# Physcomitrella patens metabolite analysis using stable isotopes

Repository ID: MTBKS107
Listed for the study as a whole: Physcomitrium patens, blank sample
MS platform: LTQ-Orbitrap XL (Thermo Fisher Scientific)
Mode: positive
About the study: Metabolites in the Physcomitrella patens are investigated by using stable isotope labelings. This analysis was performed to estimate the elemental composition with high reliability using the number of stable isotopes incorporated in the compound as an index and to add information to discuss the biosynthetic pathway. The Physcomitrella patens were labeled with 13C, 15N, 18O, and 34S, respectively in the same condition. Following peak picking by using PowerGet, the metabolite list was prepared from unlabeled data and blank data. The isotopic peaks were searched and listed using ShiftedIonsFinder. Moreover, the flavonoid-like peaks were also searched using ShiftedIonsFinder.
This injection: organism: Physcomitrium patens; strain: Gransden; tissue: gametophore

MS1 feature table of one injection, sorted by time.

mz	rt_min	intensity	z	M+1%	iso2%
319.081	18.53	5.3e4	-	-	-
427.032	18.53	4.6e4	-	-	-
387.129	18.53	4.3e4	-	-	-
425.202	18.53	4.1e4	-	-	-
234.533	18.53	3.3e4	-	-	-
397.071	18.53	2.7e4	-	-	-
400.181	18.53	2.2e4	-	-	-
463.009	18.53	2.2e4	-	-	-
233.081	18.53	2.1e4	-	-	-
395.095	18.53	2.1e4	-	-	-
567.194	18.53	1.9e4	1	25	-
369.118	18.53	1.7e4	-	-	-
171.149	18.56	1.4e5	-	-	-
432.187	18.56	4.2e4	-	-	-
464.167	18.56	2.9e4	-	-	-
332.134	18.65	3.0e4	-	-	-
441.788	18.65	2.0e4	2	45	-
372.165	18.69	1.4e5	-	-	-
408.177	18.69	1.3e5	1	19	-
165.055	18.69	4.0e4	-	-	-
371.302	18.69	2.5e4	-	-	-
309.097	18.69	2.1e4	-	-	-
211.530	18.69	1.9e4	-	-	-
147.044	18.69	1.7e4	-	-	-
273.217	18.73	1.1e5	-	-	-
738.281	18.73	7.7e4	1	39	51
428.176	18.73	3.1e4	-	-	-
756.292	18.73	3.0e4	-	-	-
358.207	18.73	2.6e4	-	-	-
423.144	18.73	2.0e4	-	-	-
758.287	18.73	1.8e4	-	-	-
388.160	18.77	4.3e4	-	-	-
416.192	18.77	2.8e4	-	-	-
371.134	18.77	2.6e4	-	-	-
493.184	18.80	8.6e4	2	46	-
492.186	18.80	6.8e4	2	42	-
191.070	18.80	3.0e4	-	-	-
494.181	18.80	2.8e4	2	53	-
412.298	18.80	2.5e4	-	-	-
412.316	18.80	2.2e4	-	-	-
